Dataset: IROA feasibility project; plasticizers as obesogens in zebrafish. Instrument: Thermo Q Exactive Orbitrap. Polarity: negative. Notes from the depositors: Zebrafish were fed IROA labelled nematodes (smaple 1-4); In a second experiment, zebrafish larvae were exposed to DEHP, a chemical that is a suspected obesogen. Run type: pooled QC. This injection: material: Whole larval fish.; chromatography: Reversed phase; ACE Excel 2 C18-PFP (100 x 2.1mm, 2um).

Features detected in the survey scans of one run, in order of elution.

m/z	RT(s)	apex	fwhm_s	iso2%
242.906	323	1.6e4	2	-
160.842	323	1.5e4	4	-
88.967	323	1.2e5	2	-
230.975	323	1.9e4	3	-
197.940	323	1.5e4	2	-
191.020	323	1.5e4	2	-
208.917	324	2.3e4	1	-
111.973	324	3.2e4	4	-
308.915	324	1.8e4	5	-
208.947	324	2.7e4	16	-
229.963	324	2.0e4	2	-
136.932	324	1.7e4	1	-
100.988	325	8.1e4	2	-
258.971	325	1.8e4	2	-
196.941	325	1.8e4	2	-
146.009	325	1.6e4	2	-
340.938	325	2.1e4	9	-
536.897	325	1.8e4	1	-
89.076	325	7.8e4	2	-
180.999	325	2.2e4	2	-
231.978	327	2.2e4	2	-
136.932	327	1.8e4	2	-
89.011	327	1.4e5	6	-
89.024	327	2.6e4	2	-
128.035	327	1.6e4	1	-
88.902	327	9.2e4	2	-
219.893	329	1.6e4	2	-
334.877	330	1.6e4	4	-
118.992	330	2.3e4	2	-
100.988	330	8.3e4	10	-
178.984	331	1.2e5	246	-
157.979	331	2.0e4	2	-
180.999	331	1.6e4	7	-
88.901	332	1.1e5	1	-
117.114	333	1.5e4	2	-
89.011	334	1.1e5	2	-
116.850	334	1.5e4	3	-
231.932	334	1.5e4	1	-
238.877	334	2.2e4	3	-
144.976	335	2.8e4	22	-
536.897	335	1.8e4	1	-
134.994	337	1.2e5	221	-
88.899	337	9.7e4	1	-
118.992	337	2.3e4	5	-
256.902	337	1.7e4	2	-
88.901	337	8.5e4	1	-
263.939	337	1.8e4	2	-
100.988	338	7.0e4	5	-
89.075	339	1.4e5	2	-
88.899	339	1.3e5	2	-
308.930	339	1.7e4	2	-
84.008	340	6.1e4	6	-
330.923	341	1.6e4	4	-
120.002	341	2.0e4	1	-
196.941	342	1.7e4	2	-
117.018	342	1.5e4	2	-
100.988	342	7.3e4	8	-
88.899	343	1.4e5	3	-
352.931	344	2.0e4	4	-
160.842	344	1.8e4	1	-
88.901	345	1.0e5	2	-
88.965	345	1.4e5	3	-
302.899	345	1.5e4	2	-
230.975	347	2.2e4	4	-
89.074	348	1.2e5	1	-
365.105	348	1.5e4	3	-
88.965	348	1.4e5	6	-
88.901	348	1.1e5	1	-
340.937	348	2.0e4	4	-
100.988	350	6.0e4	3	-
88.899	351	1.2e5	1	-
219.893	351	1.8e4	4	-
89.010	351	1.3e5	18	-
148.943	351	1.7e4	4	-
89.076	352	7.3e4	2	-
100.988	352	5.5e4	3	-
184.970	353	2.7e4	18	-
374.911	354	2.0e4	1	-
117.019	354	1.7e4	1	-
88.965	354	1.4e5	14	-
189.999	354	2.5e4	37	-
196.941	354	1.8e4	13	-
176.020	354	1.5e4	2	-
73.996	354	1.5e4	3	-
256.903	355	1.8e4	1	-
88.902	356	7.1e4	3	-
88.899	356	1.1e5	2	-
128.035	356	1.5e4	5	-
127.999	357	3.6e4	35	-
198.894	357	2.0e4	1	-
328.907	357	1.9e4	4	-
259.876	357	2.5e4	3	-
198.936	358	1.3e5	343	-
100.988	358	4.7e4	3	-
238.877	358	2.1e4	2	-
134.009	358	2.1e4	34	-
92.025	358	6.0e4	9	-
103.999	359	2.8e4	9	-
92.025	359	7.1e4	2	-
88.901	359	3.3e4	1	-
174.004	359	3.3e4	38	-
101.007	359	3.2e4	58	-
88.901	361	4.7e4	1	-
191.020	361	2.2e4	7	-
73.996	361	1.5e4	1	-
155.010	362	4.0e4	47	-
219.893	362	2.3e4	2	-
149.009	362	5.2e4	48	-
89.075	363	1.1e5	3	-
100.988	363	4.1e4	2	-
88.899	363	1.0e5	2	-
89.077	363	3.1e4	2	-
146.010	363	5.9e4	60	-
305.941	364	1.9e4	7	-
221.941	364	1.7e4	3	-
204.015	364	1.6e4	9	-
92.007	365	7.6e4	33	-
102.949	365	1.5e4	5	-
88.899	365	7.1e4	2	-
148.025	366	1.2e5	54	-
75.008	366	1.1e5	91	-
201.015	366	3.9e4	47	-
136.932	366	1.8e4	5	-
92.025	366	8.6e4	4	-
88.901	366	4.7e4	1	-
199.036	366	1.5e4	1	-
222.936	366	1.5e4	2	-
100.988	367	3.5e4	6	-
92.025	367	9.0e4	2	-
144.923	367	1.7e4	10	-
310.931	368	2.6e4	24	-
308.915	368	1.7e4	2	-
89.075	368	1.2e5	2	-
88.966	368	1.1e5	4	-
88.899	368	1.1e5	2	-
92.025	369	8.6e4	1	-
128.010	369	1.6e4	2	-
92.025	371	9.7e4	1	-
88.966	371	8.4e4	2	-
215.031	371	2.7e4	35	-
112.999	371	7.5e4	104	-
328.907	371	1.5e4	8	-
196.941	371	1.9e4	4	-
231.025	372	3.5e4	46	-
112.989	372	3.2e4	8	-
88.901	372	5.7e4	1	-
131.018	372	1.7e4	14	-
90.019	373	1.5e4	2	-
261.951	373	1.8e4	53	-
92.025	374	9.7e4	1	-
198.894	375	1.6e4	5	-
88.965	375	9.2e4	3	-
211.981	375	3.6e4	58	-
308.914	375	1.6e4	5	-
92.025	375	1.1e5	2	-
185.020	375	2.7e4	31	-
101.024	375	1.5e4	1	-
173.020	376	1.9e4	16	-
99.019	376	9.3e4	24	-
142.015	376	5.6e4	61	-
158.009	376	4.5e4	52	-
144.030	376	6.8e4	64	-
115.999	376	5.4e4	63	-
133.014	376	4.7e4	79	-
115.015	376	4.0e4	83	-
272.052	376	1.6e4	6	-
199.036	376	1.5e4	6	-
89.010	377	8.8e4	5	-
160.025	377	3.4e4	41	-
221.941	377	2.1e4	6	-
210.052	377	1.5e4	3	-
138.031	377	1.0e5	75	-
169.088	377	8.8e4	3	-
379.122	377	4.2e4	2	-
282.069	377	3.5e4	3	-
344.039	377	2.4e4	3	-
231.956	377	2.1e4	14	-
324.029	377	2.0e4	2	-
89.076	377	2.0e4	2	-
363.173	377	1.7e4	1	-
237.076	377	1.5e4	3	-
216.997	377	1.5e4	2	-
300.049	377	1.4e5	3	-
88.965	377	9.0e4	13	-
294.029	377	5.8e4	3	-
97.004	377	5.1e4	6	-
306.066	377	4.5e4	3	-
228.051	377	3.2e4	3	-
276.049	377	2.0e4	3	-
362.017	377	1.8e4	3	-
425.143	377	1.5e4	2	-
72.008	377	1.5e4	2	-
368.036	378	3.7e4	3	-
89.024	378	3.3e4	42	-
153.065	378	2.2e4	3	-
316.023	378	2.1e4	3	-
132.995	378	1.7e4	8	-
112.004	379	1.1e5	63	-
143.010	379	1.8e4	4	-
322.897	379	2.0e4	7	-
115.004	379	1.5e4	1	-
118.015	379	1.3e5	87	-
170.057	380	1.7e4	3	-
137.981	380	2.1e4	57	-
86.007	380	2.2e4	17	-
92.025	381	1.1e5	2	-
232.974	381	1.6e4	2	-
88.899	381	7.6e4	2	-
89.075	382	8.0e4	2	-
88.901	382	4.5e4	2	-
89.076	382	3.8e4	2	-
89.010	383	8.0e4	8	-
198.894	383	1.9e4	2	-
197.940	383	1.5e4	10	-
132.030	384	1.1e5	78	-
89.075	384	6.3e4	1	-
238.878	384	1.6e4	11	-
91.030	384	1.5e4	3	-
88.901	384	6.1e4	1	-
187.036	384	6.0e4	52	-
92.025	384	1.2e5	5	-
246.945	385	2.0e4	39	-
169.026	386	6.1e4	63	-
139.015	386	6.0e4	64	-
219.893	387	1.9e4	12	-
89.075	387	7.7e4	1	-
89.024	387	3.3e4	10	-
88.902	387	2.7e4	1	-
88.899	387	7.2e4	1	-
89.077	387	2.3e4	1	-
136.932	387	1.8e4	59	-
157.025	388	8.9e4	77	-
97.040	388	4.9e4	25	-
89.010	389	7.1e4	4	-
89.075	390	6.3e4	2	-
144.923	390	1.6e4	5	-
530.881	390	1.5e4	2	-
254.042	390	1.5e4	9	-
127.999	390	2.2e4	4	-
112.989	391	3.2e4	3	-
308.914	392	1.7e4	7	-
171.041	392	7.4e4	65	-
126.019	392	4.7e4	77	-
127.999	392	2.4e4	5	-
189.052	392	1.6e4	8	-
102.020	393	9.4e4	87	-
96.009	393	7.0e4	52	-
88.899	393	6.5e4	1	-
175.036	393	1.5e4	17	-
92.025	393	1.2e5	5	-
89.075	393	8.6e4	1	-
91.093	393	1.6e4	2	-
104.035	393	1.6e4	5	-
88.901	393	5.0e4	1	-
89.010	394	7.0e4	10	-
242.042	394	3.4e4	56	-
124.004	394	1.6e4	4	-
92.007	395	7.3e4	5	-
89.076	395	5.6e4	2	-
92.025	395	1.2e5	2	-
86.024	396	5.9e4	89	-
214.047	396	1.6e4	20	-
89.075	396	7.3e4	2	-
88.899	396	5.8e4	3	-
89.024	396	3.0e4	6	-
147.041	396	2.0e4	43	-
154.026	396	1.6e4	17	-
200.934	396	1.7e4	12	-
226.047	397	2.3e4	30	-
92.025	398	1.3e5	3	-
199.981	398	3.9e4	80	-
99.019	400	1.1e5	21	-
92.025	400	1.1e5	4	-
92.007	400	7.4e4	5	-
188.093	400	1.9e4	2	-
230.114	401	3.9e4	2	-
222.096	401	1.8e4	2	-
198.894	401	1.6e4	3	-
334.921	401	1.5e4	4	-
217.962	401	2.1e4	56	-
153.030	401	6.2e4	70	-
105.019	401	2.4e4	57	-
124.015	401	1.8e4	39	-
88.966	402	5.6e4	6	-
109.004	402	2.4e4	62	-
264.091	403	6.9e4	2	-
92.025	403	1.1e5	1	-
92.007	404	7.7e4	5	-
159.041	404	3.0e4	71	-
127.999	404	1.8e4	8	-
109.986	405	1.5e4	3	-
115.051	406	1.7e4	44	-
196.036	406	1.6e4	47	-
92.007	406	6.8e4	1	-
127.015	406	5.2e4	89	-
92.025	406	1.2e5	4	-
117.030	406	2.0e4	36	-
198.051	407	2.8e4	60	-
145.026	408	3.0e4	69	-
167.046	408	2.0e4	49	-
110.024	408	4.6e4	82	-
95.024	408	5.0e4	30	-
91.030	408	2.2e4	21	-
183.041	409	3.0e4	52	-
88.965	409	5.4e4	8	-
92.007	410	7.7e4	5	-
371.078	410	1.7e4	2	-
74.024	411	2.2e4	77	-
98.024	412	1.4e5	94	-
103.014	413	7.9e4	97	-
92.007	413	7.1e4	4	-
152.978	413	4.9e4	104	-
261.005	413	3.5e4	2	-
165.022	413	1.1e5	2	-
108.020	413	7.8e4	96	-
128.035	413	3.6e4	81	-
100.040	413	3.4e4	45	-
178.977	413	3.3e4	73	-
304.994	413	3.1e4	2	-
372.902	413	1.9e4	35	-
343.053	413	1.7e4	2	-
212.067	413	1.5e4	44	-
152.986	413	1.5e4	2	-
111.020	413	1.3e5	100	-
99.019	413	1.1e5	15	-
89.075	413	3.7e4	3	-
156.041	413	2.9e4	76	-
117.001	413	1.7e4	2	-
222.097	413	1.7e4	2	-
283.012	413	1.7e4	2	-
112.989	414	4.8e4	19	-
230.114	414	4.0e4	2	-
89.024	414	3.3e4	58	-
88.901	414	2.6e4	3	-
373.059	414	2.4e4	2	-
127.051	414	7.3e4	89	-
155.991	414	4.2e4	94	-
239.041	414	2.6e4	3	-
173.056	414	1.8e4	54	-
209.068	414	1.7e4	52	-
253.058	414	1.6e4	39	-
129.031	414	8.1e4	88	-
84.028	414	2.4e4	56	-
88.899	414	3.1e4	1	-
135.020	414	2.6e4	63	-
92.025	415	1.2e5	17	-
95.025	415	5.9e4	6	-
210.052	415	2.5e4	57	-
112.015	415	2.0e4	35	-
136.015	415	1.5e4	10	-
137.036	415	1.0e5	87	-
170.057	415	2.9e4	63	-
157.062	415	2.1e4	16	-
184.036	415	1.8e4	58	-
162.031	415	1.5e4	22	-
99.019	416	1.0e5	41	-
131.046	416	2.2e4	70	-
97.040	417	6.7e4	44	-
146.046	417	2.4e4	63	-
92.007	417	6.9e4	2	-
180.041	417	4.6e4	62	-
168.041	417	3.7e4	66	-
186.052	417	1.9e4	46	-
91.030	418	2.4e4	11	-
185.057	419	1.9e4	44	-
92.007	420	7.6e4	6	-
123.020	420	8.7e4	89	-
88.966	421	4.0e4	6	-
130.051	422	1.6e4	18	-
89.074	422	4.0e4	3	-
378.919	422	2.4e4	37	-
88.899	422	3.6e4	3	-
145.050	423	1.2e5	3	-
101.035	423	1.7e4	57	-
150.031	424	3.4e4	67	-
112.040	424	2.0e4	56	-
129.056	425	1.5e4	16	-
89.075	425	3.6e4	1	-
495.063	425	4.1e4	2	-
199.007	425	2.5e4	21	-
95.025	426	5.5e4	9	-
219.893	426	2.0e4	52	-
87.020	426	1.7e4	59	-
89.075	427	3.1e4	1	-
95.025	427	6.2e4	2	-
92.025	428	1.0e5	4	-
82.029	428	2.8e4	66	-
107.025	428	1.0e5	90	-
143.046	428	5.4e4	86	-
119.025	428	3.2e4	53	-
221.068	428	1.8e4	32	-
92.007	428	7.6e4	6	-
88.966	428	3.4e4	2	-
78.958	428	2.5e4	71	-
89.010	430	3.2e4	8	-
495.063	430	3.1e4	2	-
181.992	431	1.9e4	1	-
258.915	431	1.9e4	18	-
92.007	431	7.3e4	3	-
88.965	431	3.2e4	5	-
